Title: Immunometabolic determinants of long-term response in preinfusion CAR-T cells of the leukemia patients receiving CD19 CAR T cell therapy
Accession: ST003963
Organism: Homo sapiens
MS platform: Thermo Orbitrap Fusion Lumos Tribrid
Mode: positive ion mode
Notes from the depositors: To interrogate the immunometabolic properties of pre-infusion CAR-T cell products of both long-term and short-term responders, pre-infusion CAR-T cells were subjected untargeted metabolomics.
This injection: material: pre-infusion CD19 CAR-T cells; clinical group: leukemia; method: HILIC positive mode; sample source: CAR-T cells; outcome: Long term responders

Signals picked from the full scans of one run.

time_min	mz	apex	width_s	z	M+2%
4.07	794.6052	7.7e5	16	1	-
4.07	796.6200	4.4e5	15	1	-
4.07	797.5872	1.2e5	12	-	-
4.08	178.2859	3.4e5	4	-	-
4.08	286.0728	3.3e5	4	-	-
4.08	116.1433	1.2e5	15	-	-
4.08	435.2705	1.1e5	28	-	-
4.08	178.2826	4.1e5	4	-	-
4.09	228.0198	7.9e5	55	-	-
4.10	214.9875	7.3e5	24	-	-
4.10	97.0647	2.2e5	11	-	-
4.10	796.5831	1.9e5	11	-	-
4.12	125.1073	1.2e6	5	-	-
4.12	126.1025	1.7e5	6	-	-
4.13	202.0005	1.2e5	7	-	-
4.15	202.2273	1.3e5	21	-	-
4.16	158.9724	1.2e5	37	-	-
4.17	110.0712	3.5e5	6	-	-
4.18	178.2835	5.4e5	4	-	-
4.18	780.5533	3.5e5	10	1	-
4.18	744.5905	3.5e5	17	1	-
4.18	770.6038	3.2e5	11	1	-
4.18	87.3996	2.3e5	10	-	-
4.18	716.5587	1.8e5	13	-	-
4.18	742.5745	1.7e5	4	-	-
4.18	772.6209	1.6e5	11	1	-
4.19	97.0646	2.1e5	3	-	-
4.20	798.5993	2.1e5	10	1	-
4.21	87.4014	1.3e5	11	-	-
4.22	101.0709	1.4e6	21	-	-
4.22	83.0603	9.3e5	18	-	-
4.22	110.0712	6.5e5	3	-	-
4.22	145.0972	4.0e5	2	-	-
4.22	140.0818	3.8e5	3	-	-
4.22	122.0712	2.6e5	2	-	-
4.22	99.0916	1.1e5	11	-	-
4.24	125.1073	1.5e6	24	-	-
4.26	178.2840	6.3e5	2	-	-
4.26	138.0490	2.6e5	15	-	-
4.26	246.1099	1.7e5	17	-	-
4.26	170.1650	1.6e5	10	-	-
4.27	718.5745	4.4e5	9	1	-
4.27	184.0734	4.0e5	19	-	-
4.27	205.0036	1.4e5	12	-	-
4.27	754.5368	1.3e5	14	1	-
4.27	202.0887	1.1e5	30	-	-
4.28	750.5428	1.5e6	9	1	-
4.28	746.6062	1.2e6	11	1	11
4.28	752.5576	8.9e5	7	1	13
4.28	774.6000	8.5e5	6	1	12
4.28	84.5090	6.8e5	6	-	-
4.28	756.5533	6.5e5	8	1	-
4.28	163.9683	6.4e5	37	-	-
4.28	772.5843	5.2e5	11	1	-
4.28	776.5580	4.4e5	11	1	-
4.28	778.5734	3.4e5	6	-	-
4.28	165.9653	3.4e5	36	-	-
4.28	774.5424	2.8e5	9	1	-
4.28	84.6205	2.6e5	6	-	-
4.28	206.9918	2.5e5	37	-	-
4.28	167.9641	2.5e5	33	-	-
4.28	721.5067	2.1e5	59	-	-
4.28	84.6222	1.5e5	7	-	-
4.28	84.2851	1.3e5	6	-	-
4.28	202.9940	1.3e5	21	-	-
4.29	748.5274	9.3e5	7	-	-
4.29	204.9948	4.7e5	45	-	-
4.29	84.5107	3.5e5	6	-	-
4.29	208.9907	1.9e5	24	-	-
4.29	196.0039	1.3e5	35	-	-
4.32	178.2844	5.4e5	2	-	-
4.32	97.0647	2.2e5	23	-	-
4.32	779.5772	1.6e5	10	1	-
4.32	690.5431	1.3e5	10	-	-
4.32	612.1827	1.2e5	9	-	-
4.33	746.5690	9.1e5	8	1	23
4.33	749.5310	4.1e5	6	-	-
4.33	730.5382	3.4e5	11	1	-
4.33	186.9931	1.7e5	90	-	-
4.33	720.5881	1.2e5	12	1	-
4.33	583.5081	1.2e5	9	-	-
4.34	738.5427	1.2e5	7	-	-
4.35	98.0712	2.3e5	4	-	-
4.35	202.2049	1.4e5	7	-	-
4.36	97.0759	1.5e6	22	-	-
4.36	722.5107	1.5e5	14	-	-
4.36	202.2275	1.3e5	5	-	-
4.38	199.9991	2.3e5	51	-	-
4.40	728.5564	1.1e5	4	-	-
4.40	229.0199	1.1e5	6	-	-
4.41	766.5373	1.1e6	6	1	-
4.41	792.5528	6.5e5	6	1	-
4.41	794.5678	4.6e5	7	1	-
4.41	790.5376	3.7e5	4	1	-
4.41	720.5530	3.3e5	5	1	-
4.41	627.5347	3.3e5	7	1	-
4.41	141.9833	3.0e5	61	-	-
4.41	178.9863	2.7e5	25	-	-
4.41	704.5225	2.3e5	7	1	-
4.41	692.5586	1.9e5	6	1	-
